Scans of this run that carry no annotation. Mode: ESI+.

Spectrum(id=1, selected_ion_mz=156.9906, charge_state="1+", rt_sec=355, mz=np.array([115.9641,74.9379,125.0024,106.9921,133.9744,92.9483,97.0078,78.9974]), intensity=np.array([100,31,23,21,17,10,8,4]))

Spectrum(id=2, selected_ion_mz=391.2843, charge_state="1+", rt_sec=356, mz=np.array([149.0231,81.0703,57.0705,71.0860,95.0857,67.0548,145.1010,119.0857,109.1013,121.1011,105.0698,107.0856,93.0702,79.0545]), intensity=np.array([100,15,13,12,12,10,9,9,7,7,7,6,6,6]))

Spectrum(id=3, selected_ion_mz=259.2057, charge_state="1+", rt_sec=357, mz=np.array([259.2055,241.1950,105.0702,119.0856,147.1170,161.1326,133.1014,157.1009,143.0853,81.0704,93.0702,95.0858,131.0854,171.1168]), intensity=np.array([100,37,37,33,32,28,28,27,26,26,26,26,25,25]))

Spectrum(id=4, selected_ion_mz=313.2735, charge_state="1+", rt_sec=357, mz=np.array([57.0706,71.0861,85.1016,95.0858,57.0342,81.0703,83.0859,69.0704,67.0548,109.1013,313.2736,55.0549,97.1014,89.0600]), intensity=np.array([100,74,43,33,31,25,19,17,16,16,10,10,10,7]))

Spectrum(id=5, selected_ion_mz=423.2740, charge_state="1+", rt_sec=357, mz=np.array([97.0288,93.0703,81.0704,95.0860,67.0549,121.1013,99.0445,79.0547,109.1015,107.0859,135.1168,119.0858,105.0701,127.0391]), intensity=np.array([100,90,88,86,69,66,65,53,51,51,41,33,31,29]))

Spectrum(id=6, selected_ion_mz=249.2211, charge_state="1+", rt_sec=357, mz=np.array([81.0340,95.0496,69.0705,81.0704,67.0549,151.1117,95.0860,249.2214,93.0703,55.0550,79.0548,83.0497,133.1014,109.1015]), intensity=np.array([100,83,80,79,75,74,48,45,39,38,33,33,31,30]))

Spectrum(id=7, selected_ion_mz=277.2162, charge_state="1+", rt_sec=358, mz=np.array([93.0703,81.0704,67.0548,81.0340,79.0547,69.0705,107.0858,95.0495,95.0860,277.2159,151.1117,133.1012,105.0701,109.1015]), intensity=np.array([100,87,81,75,74,72,67,67,51,48,43,43,41,35]))

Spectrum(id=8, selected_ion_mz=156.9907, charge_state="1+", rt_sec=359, mz=np.array([115.9642,74.9380,125.0026,106.9922,133.9746,92.9484,97.0079,78.9975]), intensity=np.array([100,32,22,20,17,10,6,4]))

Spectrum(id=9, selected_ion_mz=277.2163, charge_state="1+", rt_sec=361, mz=np.array([93.0702,107.0857,121.1012,135.1167,79.0547,81.0703,67.0548,95.0858,69.0704,149.1321,109.1013,277.2159,133.1011,105.0701]), intensity=np.array([100,70,63,62,57,42,33,32,25,24,22,21,17,17]))

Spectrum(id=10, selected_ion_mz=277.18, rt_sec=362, mz=np.array([137.0597,93.0703,81.0704,107.0858,79.0547,121.1013,67.0548,135.1169,95.0859,69.0705,147.1167,133.1012,109.1015,105.0702]), intensity=np.array([100,54,33,32,27,22,22,20,20,18,15,14,13,12]))

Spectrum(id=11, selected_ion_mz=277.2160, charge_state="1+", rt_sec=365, mz=np.array([137.0596,93.0702,121.1012,107.0858,81.0703,135.1168,79.0547,95.0859,67.0548,69.0705,149.1323,109.1013,147.1166,133.1012]), intensity=np.array([100,54,34,33,32,32,29,20,17,17,14,12,11,11]))

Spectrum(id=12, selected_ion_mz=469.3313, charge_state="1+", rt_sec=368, mz=np.array([469.3313,95.0859,423.3260,189.1636,126.1028,233.1532,217.1586,187.1479,175.1479,121.1014,119.0854,109.1015,235.1690,133.1008]), intensity=np.array([100,58,52,50,44,38,25,20,20,19,19,18,17,16]))

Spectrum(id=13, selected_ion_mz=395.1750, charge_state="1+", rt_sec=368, mz=np.array([98.0967,311.1167,182.1536,99.1000,312.1190,57.0704,95.0858,81.0704,85.0651,395.1742,293.1067,126.1025,96.0812]), intensity=np.array([100,49,15,4,4,3,3,3,3,2,2,2,2]))

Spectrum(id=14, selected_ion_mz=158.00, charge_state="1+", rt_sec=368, mz=np.array([115.9642,125.0025,106.9921,117.9596,74.9380,97.0079,76.9334,133.9745,78.9974,92.9484,102.0916,135.9700,128.9506,55.9350]), intensity=np.array([100,78,69,54,40,25,19,16,13,13,10,8,6,5]))

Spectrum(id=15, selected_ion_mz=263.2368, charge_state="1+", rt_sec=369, mz=np.array([81.0703,95.0859,67.0548,109.1014,121.1012,123.1168,245.2257,93.0702,263.2361,133.1012,57.0705,107.0858,83.0859,147.1167]), intensity=np.array([100,95,67,62,27,27,24,24,22,21,20,20,19,18]))

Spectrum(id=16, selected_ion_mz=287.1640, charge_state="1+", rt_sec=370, mz=np.array([165.0545,191.0700,189.0544,205.0857,123.1169,203.0700,217.0856,81.0703,177.0544,95.0859,287.1641,231.1012,109.1013,69.0704]), intensity=np.array([100,61,60,55,44,38,30,30,25,24,21,21,18,16]))

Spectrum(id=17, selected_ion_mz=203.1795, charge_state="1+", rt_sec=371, mz=np.array([203.1793,95.0858,147.1167,109.1013,107.0857,133.1011,105.0701,119.0857,121.1013,81.0703,161.1323,93.0702,84.9601,175.1477]), intensity=np.array([100,61,47,43,35,25,22,22,19,18,18,15,12,10]))

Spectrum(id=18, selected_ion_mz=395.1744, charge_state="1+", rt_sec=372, mz=np.array([98.0967,311.1166,182.1537,57.0704,312.1203,81.0703,69.0704,95.0859,99.1000,126.1025,395.1713,294.0900,189.0052]), intensity=np.array([100,50,15,3,3,3,3,3,3,2,2,2,2]))

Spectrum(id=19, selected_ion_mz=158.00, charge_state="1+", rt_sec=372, mz=np.array([115.9641,125.0025,106.9921,117.9595,74.9380,97.0078,76.9334,133.9745,78.9974,92.9484,102.0916,135.9698,128.9507,94.9438]), intensity=np.array([100,77,70,56,39,22,18,16,13,13,10,9,6,5]))

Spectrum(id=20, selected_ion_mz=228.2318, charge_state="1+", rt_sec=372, mz=np.array([228.2315,88.0759,102.0913,57.0705,116.1072,71.0860,74.0605,67.0545,109.1009,159.1167,95.0858,85.1013,83.0857,81.0700]), intensity=np.array([100,16,9,7,3,3,3,3,2,2,2,2,1,1]))

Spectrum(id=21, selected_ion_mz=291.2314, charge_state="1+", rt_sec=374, mz=np.array([93.0701,135.1166,107.0856,121.1011,81.0703,149.1321,79.0546,95.0858,67.0547,109.1012,133.1010,69.0704,119.0854,147.1167]), intensity=np.array([100,97,83,75,57,52,47,43,33,23,23,18,18,17]))

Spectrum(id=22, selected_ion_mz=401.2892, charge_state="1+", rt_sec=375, mz=np.array([57.0706,71.0861,95.0858,283.2629,97.0287,85.1016,81.0703,109.1015,83.0860,69.0705,67.0548,99.0444,123.1170,97.1016]), intensity=np.array([100,87,76,74,66,58,46,36,32,22,21,19,19,19]))

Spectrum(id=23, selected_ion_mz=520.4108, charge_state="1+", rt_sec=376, mz=np.array([502.3997,224.1028,503.4033,223.0948,206.0924,520.4113,72.0562,196.1078,165.0544,195.0757,205.0840,69.0704,164.0705,57.0705]), intensity=np.array([100,23,17,9,9,9,8,7,6,6,4,4,3,2]))

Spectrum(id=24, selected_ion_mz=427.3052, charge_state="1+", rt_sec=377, mz=np.array([69.0341,95.0859,81.0704,83.0496,67.0548,109.1014,129.0547,111.0443,85.0289,69.0705,121.1013,93.0703,83.0860,55.0549]), intensity=np.array([100,78,77,55,50,42,39,29,26,25,23,23,22,20]))

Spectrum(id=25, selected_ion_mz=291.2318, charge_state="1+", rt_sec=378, mz=np.array([93.0703,107.0858,135.1168,121.1013,79.0547,81.0704,149.1324,95.0859,67.0549,133.1012,109.1015,69.0705,119.0857,147.1168]), intensity=np.array([100,74,74,71,50,49,43,41,28,21,20,20,18,17]))

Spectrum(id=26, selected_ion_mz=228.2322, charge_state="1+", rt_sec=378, mz=np.array([228.2319,88.0761,102.0916,57.0705,74.0606,71.0861,116.1071,69.0705,85.1017,130.1227,83.0859,100.0759,95.0859,144.1383]), intensity=np.array([100,21,13,8,5,4,4,2,2,2,1,1,1,1]))

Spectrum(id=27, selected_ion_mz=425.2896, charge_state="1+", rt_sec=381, mz=np.array([95.0859,81.0703,109.1013,67.0548,69.0704,121.1012,107.0858,97.0288,135.1166,133.1010,123.1169,119.0856,93.0703,161.1323]), intensity=np.array([100,91,79,49,48,48,43,40,39,39,38,36,35,33]))

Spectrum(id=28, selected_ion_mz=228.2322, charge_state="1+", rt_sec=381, mz=np.array([228.2319,88.0761,102.0915,57.0706,71.0862,74.0607,116.1071,83.0859,109.1014,69.0704,95.0859,85.1016,130.1225,81.0703]), intensity=np.array([100,19,10,10,4,4,4,3,3,3,2,2,2,2]))

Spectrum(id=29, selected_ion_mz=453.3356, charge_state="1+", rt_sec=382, mz=np.array([453.3356,175.1479,435.3262,119.0856,95.0859,109.1012,189.1635,135.1164,121.1015,81.0703,133.1008,105.0702,126.1026,107.0857]), intensity=np.array([100,22,22,18,18,17,17,13,12,12,12,11,11,10]))

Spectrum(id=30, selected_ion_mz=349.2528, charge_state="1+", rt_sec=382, mz=np.array([121.1014,119.0857,145.1013,93.0702,107.0858,105.0701,133.1012,95.0859,109.1014,131.0855,81.0704,157.1009,159.1169,143.0856]), intensity=np.array([100,84,70,67,65,58,57,55,49,47,47,39,35,32]))

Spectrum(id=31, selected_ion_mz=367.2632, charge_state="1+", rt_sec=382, mz=np.array([119.0857,145.1012,93.0703,133.1013,107.0859,131.0856,157.1011,159.1169,81.0704,105.0702,95.0859,121.1014,161.0961,109.1014]), intensity=np.array([100,83,81,76,74,65,64,59,59,58,56,55,47,43]))

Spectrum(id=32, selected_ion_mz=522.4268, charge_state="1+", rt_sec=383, mz=np.array([522.4263,504.4157,420.3585,438.3686,126.1027,226.1557,505.4206,194.1284,81.0703,83.0861,95.0859,109.1015,69.0704,478.4006]), intensity=np.array([100,25,18,10,8,6,5,4,4,4,4,4,3,3]))

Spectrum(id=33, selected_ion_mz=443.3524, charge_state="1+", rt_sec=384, mz=np.array([109.1014,95.0859,121.1013,107.0858,147.1168,135.1169,205.1587,81.0704,119.0858,135.0804,133.1010,159.1167,201.1635,123.1170]), intensity=np.array([100,89,81,63,61,60,60,56,54,54,52,49,49,49]))

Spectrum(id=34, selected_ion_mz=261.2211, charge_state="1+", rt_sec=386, mz=np.array([93.0702,121.1013,107.0857,135.1167,81.0703,261.2208,95.0859,161.1323,149.1324,79.0547,67.0548,243.2103,109.1013,175.1480]), intensity=np.array([100,87,84,71,70,65,62,62,61,58,53,52,40,39]))

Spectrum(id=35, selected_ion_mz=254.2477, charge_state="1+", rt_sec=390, mz=np.array([83.0860,69.0705,97.1015,57.0706,95.0858,81.0703,135.1168,55.0549,100.0760,71.0861,114.0915,121.1013,111.1169,111.0806]), intensity=np.array([100,80,71,50,36,36,36,31,31,30,28,26,23,22]))

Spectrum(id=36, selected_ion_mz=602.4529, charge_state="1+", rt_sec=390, mz=np.array([584.4418,288.1341,585.4458,306.1446,142.0974,126.1026,278.1492,69.0705,566.4309,260.1382,57.0706,154.0972,305.1382,602.4540]), intensity=np.array([100,25,21,19,16,9,9,8,6,6,5,5,5,4]))

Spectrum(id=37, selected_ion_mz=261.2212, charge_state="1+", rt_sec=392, mz=np.array([93.0702,121.1013,107.0858,81.0703,135.1168,261.2209,95.0859,149.1324,243.2105,79.0547,67.0548,163.1479,109.1014,161.1324]), intensity=np.array([100,92,83,78,76,67,63,61,55,54,48,45,34,29]))

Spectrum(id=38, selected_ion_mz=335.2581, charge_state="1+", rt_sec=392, mz=np.array([81.0704,95.0859,67.0549,109.1015,93.0703,135.1169,121.1014,107.0858,57.0342,149.1324,79.0548,261.2213,335.2581,69.0705]), intensity=np.array([100,100,67,52,45,44,43,40,32,32,27,25,23,21]))

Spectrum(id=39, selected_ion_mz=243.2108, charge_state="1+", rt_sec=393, mz=np.array([243.2109,161.1326,173.1325,147.1169,187.1481,133.1013,121.1014,145.1013,131.0857,159.1169,135.1169,95.0860,81.0705,109.1015]), intensity=np.array([100,41,34,32,27,26,25,24,24,23,20,20,20,20]))

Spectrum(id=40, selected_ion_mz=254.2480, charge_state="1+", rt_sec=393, mz=np.array([83.0860,69.0705,97.1015,57.0706,81.0704,95.0858,71.0862,121.1013,100.0761,135.1169,114.0917,55.0549,109.1015,107.0859]), intensity=np.array([100,99,79,59,49,46,36,34,34,33,30,29,29,27]))

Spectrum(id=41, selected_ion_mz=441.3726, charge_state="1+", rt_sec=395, mz=np.array([107.0858,109.1014,95.0858,121.1012,135.1168,133.1011,81.0704,123.1168,161.1324,147.1165,217.1951,205.1589,163.1480,69.0704]), intensity=np.array([100,77,75,59,58,44,42,40,39,37,34,33,32,30]))

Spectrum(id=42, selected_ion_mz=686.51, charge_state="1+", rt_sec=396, mz=np.array([584.4417,612.4366,585.4457,686.5112,668.5009,306.1442,650.4881,390.2019,226.1548,288.1338,602.4506,334.1373,142.0974,613.4402]), intensity=np.array([100,30,17,13,8,7,7,7,7,6,5,4,4,4]))

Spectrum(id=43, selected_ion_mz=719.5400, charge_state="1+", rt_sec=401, mz=np.array([616.4666,598.4559,617.4694,599.4595,292.1645,442.3665,538.4357,719.5411,142.0971,443.3707,539.4388,634.4760,198.1230,126.1023]), intensity=np.array([100,70,68,45,29,23,18,12,10,10,10,8,8,7]))

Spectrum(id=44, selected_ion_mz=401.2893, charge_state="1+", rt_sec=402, mz=np.array([97.0287,57.0706,71.0861,95.0858,99.0443,85.1016,81.0703,109.1014,127.0391,83.0860,69.0704,283.2627,67.0548,109.0285]), intensity=np.array([100,95,84,68,65,52,38,32,29,28,26,23,21,21]))

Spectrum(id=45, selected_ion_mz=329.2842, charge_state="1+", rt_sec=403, mz=np.array([95.0859,121.1014,109.1014,161.1323,147.1167,107.0859,81.0704,69.0705,159.1170,133.1014,119.0856,215.1795,135.1170,271.2419]), intensity=np.array([100,79,76,65,62,57,56,52,52,50,47,45,43,42]))

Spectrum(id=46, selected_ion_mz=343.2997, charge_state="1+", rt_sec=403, mz=np.array([119.0856,95.0858,109.1014,69.0704,121.1013,81.0703,107.0857,123.1169,135.1168,83.0859,240.2322,145.1012,85.0651,133.1010]), intensity=np.array([100,79,66,62,53,47,45,39,38,35,34,33,33,33]))

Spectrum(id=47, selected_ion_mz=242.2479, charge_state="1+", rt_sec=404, mz=np.array([242.2476,88.0761,102.0916,57.0706,74.0606,116.1072,71.0861,69.0705,208.8833,85.1016,130.1225,83.0860,95.0859,144.1383]), intensity=np.array([100,22,12,9,5,4,3,2,2,2,2,1,1,1]))

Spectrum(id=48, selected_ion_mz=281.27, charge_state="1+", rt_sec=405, mz=np.array([95.0859,81.0704,69.0705,83.0860,109.1014,97.1015,67.0548,55.0549,57.0706,123.1170,245.2261,121.1014,133.1012,147.1167]), intensity=np.array([100,87,74,74,67,52,47,35,31,31,28,26,25,23]))

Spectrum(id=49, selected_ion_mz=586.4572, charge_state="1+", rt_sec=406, mz=np.array([142.0975,568.4470,126.1027,550.4362,569.4507,302.1498,154.0974,203.1064,165.0911,290.1493,63.9171,586.4570,469.3786,58.0658]), intensity=np.array([100,69,48,16,14,14,13,13,10,10,10,9,8,8]))

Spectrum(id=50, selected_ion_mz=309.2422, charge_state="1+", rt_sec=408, mz=np.array([71.0862,179.1430,93.0703,81.0703,99.0808,107.0860,95.0859,121.1016,135.1170,79.0549,105.0701,69.0705,67.0549,119.0857]), intensity=np.array([100,70,66,62,49,48,47,44,39,38,37,36,35,28]))

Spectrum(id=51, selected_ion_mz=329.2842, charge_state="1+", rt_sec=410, mz=np.array([95.0859,81.0704,109.1015,121.1013,107.0858,161.1326,147.1169,135.1169,119.0857,187.1481,133.1013,189.1639,93.0704,123.1171]), intensity=np.array([100,79,77,72,68,67,56,50,49,48,47,41,39,35]))

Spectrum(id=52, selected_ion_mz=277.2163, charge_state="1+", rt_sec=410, mz=np.array([93.0703,107.0859,121.1014,135.1169,79.0548,81.0704,95.0860,67.0548,109.1015,69.0705,133.1011,149.1327,105.0699,277.2174]), intensity=np.array([100,65,56,54,46,43,37,26,24,24,22,19,16,15]))

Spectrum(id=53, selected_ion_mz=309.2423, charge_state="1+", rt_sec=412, mz=np.array([151.1116,93.0702,67.0547,81.0703,69.0705,107.0858,95.0494,81.0340,79.0546,64.0208,95.0860,133.1012,109.1013,277.2156]), intensity=np.array([100,85,81,80,73,67,66,64,55,51,46,42,41,35]))

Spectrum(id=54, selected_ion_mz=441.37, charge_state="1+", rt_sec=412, mz=np.array([95.0858,109.1014,107.0857,81.0703,121.1012,135.1168,123.1168,69.0704,133.1011,147.1164,137.1324,119.0855,149.1323,161.1323]), intensity=np.array([100,89,68,66,63,51,50,48,45,44,36,35,34,33]))

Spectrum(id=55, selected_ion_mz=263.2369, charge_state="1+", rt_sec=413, mz=np.array([81.0704,95.0859,67.0548,109.1014,123.1169,263.2365,93.0702,121.1014,83.0860,69.0705,133.1012,107.0858,245.2261,79.0547]), intensity=np.array([100,98,66,58,26,24,23,23,22,22,22,21,20,16]))

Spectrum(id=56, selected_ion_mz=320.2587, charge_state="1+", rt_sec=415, mz=np.array([320.2587,302.2480,122.0969,137.1202,93.0704,81.0706,108.0813,95.0861,292.2266,107.0860,79.0548,82.0657,136.1124,135.1170]), intensity=np.array([100,12,7,6,5,5,5,5,4,4,4,3,3,3]))

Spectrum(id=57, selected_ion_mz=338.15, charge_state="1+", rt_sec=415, mz=np.array([191.0012,176.9856,159.0115,187.0064,227.0376,171.0114,205.0170,172.9908,156.9958,142.9802,132.9958,185.0269,203.0016,144.9959]), intensity=np.array([100,70,54,37,32,32,26,24,22,20,18,15,14,14]))

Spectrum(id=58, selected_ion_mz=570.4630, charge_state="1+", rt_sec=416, mz=np.array([84.0814,126.1029,552.4532,570.4625,553.4575,138.1027,469.3789,57.0707,178.0856,89.0603,127.1065,444.3826,71.0863,203.1071]), intensity=np.array([100,57,39,19,8,7,6,5,4,4,4,4,3,3]))

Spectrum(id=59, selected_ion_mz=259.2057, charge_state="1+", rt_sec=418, mz=np.array([175.1480,259.2053,119.0857,201.1637,159.1167,145.1011,123.1169,69.0704,161.1323,85.0652,133.1012,71.0497,95.0859,185.1324]), intensity=np.array([100,48,37,35,35,31,31,29,29,25,25,23,20,19]))

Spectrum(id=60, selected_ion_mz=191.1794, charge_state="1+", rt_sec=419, mz=np.array([191.1796,121.1015,95.0860,135.1171,109.1016,107.0860,69.0706,93.0704,149.1326,83.0862,81.0705,97.1017,123.1174,135.0808]), intensity=np.array([100,76,70,68,39,38,26,21,16,14,11,9,7,6]))

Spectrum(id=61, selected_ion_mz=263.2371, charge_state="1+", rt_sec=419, mz=np.array([81.0705,95.0860,67.0549,109.1016,123.1171,93.0704,83.0861,133.1014,263.2371,121.1015,69.0706,107.0860,245.2265,161.1326]), intensity=np.array([100,92,68,56,25,21,20,20,20,20,19,18,18,14]))

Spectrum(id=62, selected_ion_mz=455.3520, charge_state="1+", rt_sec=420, mz=np.array([229.1586,189.1638,207.1743,233.1535,247.1691,437.3413,119.0857,215.1430,135.1168,231.1745,133.1013,95.0859,175.1116,419.3304]), intensity=np.array([100,81,50,44,34,25,19,18,16,16,14,11,11,10]))

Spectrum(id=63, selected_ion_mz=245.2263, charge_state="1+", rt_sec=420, mz=np.array([245.2268,161.1328,133.1015,121.1016,95.0861,175.1485,81.0706,147.1171,93.0705,67.0550,119.0859,107.0861,163.1484,135.1171]), intensity=np.array([100,90,77,73,68,60,60,54,50,48,46,43,41,37]))

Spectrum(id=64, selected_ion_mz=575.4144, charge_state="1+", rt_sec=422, mz=np.array([575.4133,126.1028,393.2097,127.1066,58.0659,81.0706,204.1137,455.3349]), intensity=np.array([100,13,1,1,1,1,1,1]))

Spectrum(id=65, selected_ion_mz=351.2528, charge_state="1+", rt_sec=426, mz=np.array([179.1066,133.1012,161.0960,107.0858,135.1169,93.0703,121.0651,105.0702,119.0857,95.0860,180.1095,109.1013,81.0703,91.0545]), intensity=np.array([100,52,50,42,24,23,13,7,6,6,5,5,5,5]))

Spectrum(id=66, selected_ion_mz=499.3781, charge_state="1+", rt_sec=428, mz=np.array([109.1014,95.0859,123.1169,107.0857,121.1013,119.0855,81.0703,133.1014,135.1171,69.0705,126.1027,159.1171,147.1169,67.0548]), intensity=np.array([100,49,41,33,31,25,24,23,23,20,19,19,18,18]))

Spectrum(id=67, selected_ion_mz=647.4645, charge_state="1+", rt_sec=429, mz=np.array([409.2345,204.1131,206.1288,410.2369,326.1610,126.1027,381.2389,366.2304,84.0812,208.1451]), intensity=np.array([100,25,20,11,11,5,3,2,2,2]))

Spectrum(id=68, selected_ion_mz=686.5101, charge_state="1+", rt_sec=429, mz=np.array([226.1547,686.5091,227.1582,668.4988,208.1442,669.5023,266.1494,142.0973,651.4913,650.4885,126.1026,210.1599,584.4415,182.0924]), intensity=np.array([100,24,17,16,16,14,10,9,7,7,5,5,4,3]))

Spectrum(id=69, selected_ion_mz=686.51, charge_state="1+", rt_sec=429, mz=np.array([226.1546,686.5091,668.4990,650.4874,208.1443,266.1493,142.0973,584.4401,669.5050,227.1580,210.1598,420.2132,182.0917,239.1624]), intensity=np.array([100,39,26,14,14,12,8,5,5,5,4,4,3,3]))

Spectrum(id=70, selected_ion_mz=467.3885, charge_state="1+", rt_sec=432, mz=np.array([95.0859,109.1014,81.0704,69.0705,107.0859,121.1012,123.1168,147.1168,135.1168,119.0855,133.1010,161.1325,93.0704,149.1324]), intensity=np.array([100,94,86,68,54,51,47,47,42,42,40,37,37,34]))

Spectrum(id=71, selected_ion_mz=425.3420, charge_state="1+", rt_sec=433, mz=np.array([109.1015,95.0860,121.1015,133.1013,135.1170,161.1326,107.0859,147.1169,119.0858,149.1325,175.1481,81.0705,123.1171,189.1638]), intensity=np.array([100,83,77,57,50,50,49,45,44,34,34,33,31,29]))

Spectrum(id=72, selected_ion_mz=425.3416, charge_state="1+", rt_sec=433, mz=np.array([109.1014,95.0859,121.1013,133.1012,107.0858,161.1324,135.1168,147.1167,119.0856,123.1170,175.1481,81.0704,149.1325,93.0703]), intensity=np.array([100,80,79,58,56,48,45,44,41,35,34,34,29,26]))

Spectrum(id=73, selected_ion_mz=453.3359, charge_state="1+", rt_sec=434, mz=np.array([109.1015,121.1014,95.0860,135.1169,107.0858,161.1326,133.1012,203.1795,81.0704,147.1167,93.0703,189.1638,119.0857,159.1168]), intensity=np.array([100,76,59,41,36,35,32,29,26,22,22,21,21,20]))

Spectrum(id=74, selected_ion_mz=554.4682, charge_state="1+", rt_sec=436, mz=np.array([126.1027,84.0812,165.0910,127.1065]), intensity=np.array([100,12,12,3]))

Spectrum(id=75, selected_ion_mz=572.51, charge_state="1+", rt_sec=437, mz=np.array([126.1027,127.1065,572.5060,58.0658,294.1811,276.1706,85.0653,144.1132]), intensity=np.array([100,22,11,6,4,3,3,3]))

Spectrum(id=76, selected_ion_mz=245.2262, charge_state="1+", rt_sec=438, mz=np.array([245.2262,189.1637,175.1481,163.1481,95.0859,109.1015,149.1325,135.1169,123.1170,161.1325,121.1014,107.0858,203.1794,81.0704]), intensity=np.array([100,53,50,42,38,36,33,31,29,28,27,25,23,21]))

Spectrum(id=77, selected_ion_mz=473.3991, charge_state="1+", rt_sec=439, mz=np.array([163.1481,109.1016,95.0860,125.0962,121.1014,107.0860,135.1171,187.1484,227.1794,81.0705,97.1017,201.1645,181.1587,203.1797]), intensity=np.array([100,97,88,83,82,81,80,68,66,55,50,48,48,48]))

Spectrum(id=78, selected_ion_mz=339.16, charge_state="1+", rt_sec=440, mz=np.array([191.0006,176.9851,187.0057,172.9901,205.0164,171.0111,189.0054,227.0370,159.0110,173.0265,169.0319,201.0214,167.0161,132.9956]), intensity=np.array([100,59,45,32,25,23,21,21,21,20,20,20,20,16]))

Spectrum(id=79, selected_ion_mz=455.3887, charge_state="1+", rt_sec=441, mz=np.array([163.1483,107.0860,121.1014,149.1327,95.0860,81.0705,109.1016,135.1170,213.1640,269.2259,147.1170,93.0705,227.1795,123.1170]), intensity=np.array([100,51,44,44,43,32,31,31,24,23,23,21,20,19]))

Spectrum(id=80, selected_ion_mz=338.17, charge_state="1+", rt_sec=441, mz=np.array([189.0058,174.9902,185.0110,170.9954,191.0008,169.0164,157.0159,131.0004,225.0419,167.0367,176.9855,203.0213,199.0266,171.0316]), intensity=np.array([100,63,48,45,31,25,24,22,21,21,20,20,19,19]))

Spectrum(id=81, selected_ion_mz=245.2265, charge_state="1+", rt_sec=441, mz=np.array([245.2264,133.1013,147.1168,161.1326,95.0860,121.1014,119.0858,81.0704,175.1482,107.0859,109.1015,163.1481,105.0703,135.1169]), intensity=np.array([100,74,71,62,58,52,52,49,44,38,36,36,34,33]))

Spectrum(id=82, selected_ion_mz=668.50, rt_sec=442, mz=np.array([182.0922,222.1235,240.1339,224.1390,126.1026,208.1442,180.1126,226.1546,166.0972,165.0908,178.0970,668.5051,183.0959,650.4870]), intensity=np.array([100,73,51,27,24,17,14,12,9,8,7,5,5,4]))

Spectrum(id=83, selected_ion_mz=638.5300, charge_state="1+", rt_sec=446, mz=np.array([194.1291,190.1342,196.1448,191.1377,638.5246,126.1029,208.1450,165.0913,579.4727,85.0654,209.1481,58.0659,150.1029,619.5065]), intensity=np.array([100,54,37,26,20,15,10,8,6,5,4,4,4,4]))

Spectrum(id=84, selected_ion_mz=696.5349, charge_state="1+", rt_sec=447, mz=np.array([165.0912,226.1552,207.1019,166.0946,126.1029,227.1588,254.1506,696.5285,224.1400,205.1223]), intensity=np.array([100,69,24,6,5,3,3,2,2,2]))

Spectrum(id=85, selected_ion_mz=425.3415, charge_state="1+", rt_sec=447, mz=np.array([95.0859,109.1014,121.1013,135.1167,107.0857,123.1169,81.0703,149.1324,119.0856,147.1167,161.1323,133.1012,69.0704,203.1792]), intensity=np.array([100,91,59,50,48,46,45,39,38,35,35,33,31,28]))

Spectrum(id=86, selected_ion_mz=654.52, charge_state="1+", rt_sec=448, mz=np.array([226.1550,165.0911,208.1445,166.0970,212.1393,206.1286,126.1027,224.1395,227.1584,151.0753,192.1126,179.0703,203.1066,207.1351]), intensity=np.array([100,27,23,15,12,8,7,6,6,6,5,5,5,4]))

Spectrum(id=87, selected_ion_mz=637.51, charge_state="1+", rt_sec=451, mz=np.array([208.1442,209.1476,190.1336,180.1493,165.0908,637.5119]), intensity=np.array([100,15,15,11,2,2]))

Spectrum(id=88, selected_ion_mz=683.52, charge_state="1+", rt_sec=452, mz=np.array([254.1495,194.1286,255.1527,683.5184,211.1074,195.1320]), intensity=np.array([100,23,16,7,4,3]))

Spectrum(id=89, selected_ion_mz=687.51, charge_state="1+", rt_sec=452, mz=np.array([226.1547,428.3641,227.1581,429.3680,203.1062,165.0909,126.1025,164.0829,387.2151,390.2014,204.1129,669.5027,668.4998,217.1223]), intensity=np.array([100,21,16,13,9,9,7,6,6,5,5,5,4,4]))

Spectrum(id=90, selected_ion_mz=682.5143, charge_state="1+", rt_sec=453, mz=np.array([254.1507,194.1295,682.5177,255.1537,211.1083,622.4966]), intensity=np.array([100,21,15,6,4,3]))

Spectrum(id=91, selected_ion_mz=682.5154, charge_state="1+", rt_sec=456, mz=np.array([254.1498,194.1289,682.5151,222.1235,255.1529,211.1073,467.3884,622.4929,165.0911,60.0451]), intensity=np.array([100,23,16,7,5,4,3,3,2,2]))

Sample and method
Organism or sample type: Euphorbiaceae
MS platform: Q-Exactive Plus
Preparation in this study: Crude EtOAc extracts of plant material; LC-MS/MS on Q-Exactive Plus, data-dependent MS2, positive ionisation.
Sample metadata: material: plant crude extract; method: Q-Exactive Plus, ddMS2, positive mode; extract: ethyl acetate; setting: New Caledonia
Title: New Caledonian Euphorbiaceae part2
Repository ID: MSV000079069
